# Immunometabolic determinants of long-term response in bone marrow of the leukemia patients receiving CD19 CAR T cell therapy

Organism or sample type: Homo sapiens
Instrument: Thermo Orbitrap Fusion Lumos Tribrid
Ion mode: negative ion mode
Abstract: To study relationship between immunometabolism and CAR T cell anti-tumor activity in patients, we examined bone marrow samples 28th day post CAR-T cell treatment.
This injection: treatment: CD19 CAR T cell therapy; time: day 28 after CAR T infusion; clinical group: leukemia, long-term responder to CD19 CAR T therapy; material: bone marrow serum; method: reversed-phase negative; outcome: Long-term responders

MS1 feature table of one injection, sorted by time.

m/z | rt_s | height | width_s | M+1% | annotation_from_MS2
640.3341 | 466 | 1.7e7 | 3 | 36 |
483.1509 | 466 | 2.0e6 | 4 | 25 | C22H27O12-
690.3170 | 467 | 2.5e6 | 6 | 41 |
723.2564 | 467 | 1.6e6 | 3 | - |
624.3393 | 467 | 1.9e8 | 3 | 37 | C32H50NO11-
646.3211 | 467 | 1.1e7 | 3 | 36 | C32H49NNaO11-
724.2632 | 467 | 2.3e6 | 2 | 45 |
1080.5020 | 467 | 2.1e6 | 2 | 54 |
407.2079 | 467 | 1.7e6 | 2 | 21 |
455.1562 | 468 | 2.4e8 | 2 | 23 | C21H27O11-
477.1379 | 468 | 1.3e7 | 3 | 22 | C21H26NaO11-
555.0812 | 468 | 3.0e6 | 2 | 27 |
508.0674 | 468 | 2.5e6 | 3 | 39 |
933.3012 | 468 | 2.2e6 | 2 | - |
279.1235 | 468 | 1.6e6 | 3 | - | C15H19O5-
464.3015 | 469 | 4.9e6 | 2 | 30 |
527.2134 | 470 | 4.2e6 | 3 | 30 | C25H35O12-
432.0146 | 470 | 2.1e6 | 3 | 19 |
441.1769 | 470 | 7.9e6 | 3 | - | C21H29O10-
486.2531 | 470 | 1.9e6 | 3 | 27 |
398.0628 | 471 | 7.3e6 | 3 | 17 | C16H14F2N3O5S-
583.2565 | 471 | 4.0e6 | 2 | 36 |
624.3394 | 473 | 1.5e8 | 3 | 36 | C32H50NO11-
646.3211 | 473 | 1.0e7 | 3 | 34 | C32H49NNaO11-
724.2633 | 473 | 2.1e6 | 3 | 37 |
555.1175 | 474 | 4.5e6 | 2 | 30 |
253.1346 | 474 | 1.6e6 | 2 | - |
544.2587 | 476 | 7.1e6 | 6 | 30 | C26H42NO9S-
448.0095 | 476 | 4.0e6 | 3 | 17 |
369.1554 | 477 | 3.0e6 | 3 | 18 | C18H25O8-
442.1805 | 477 | 1.6e6 | 6 | 17 |
583.3126 | 478 | 2.0e7 | 2 | 34 | C30H47O11-
911.3194 | 478 | 4.8e6 | 4 | 43 |
555.0808 | 478 | 4.0e6 | 5 | 31 |
933.3011 | 478 | 3.5e6 | 4 | 41 |
175.0248 | 478 | 3.0e6 | 3 | 7 | C6H7O6-
113.0244 | 478 | 1.7e6 | 3 | - |
554.0729 | 478 | 1.6e6 | 3 | - |
477.1379 | 480 | 1.6e7 | 5 | 23 | C21H26NaO11-
545.1254 | 480 | 1.6e6 | 6 | 20 |
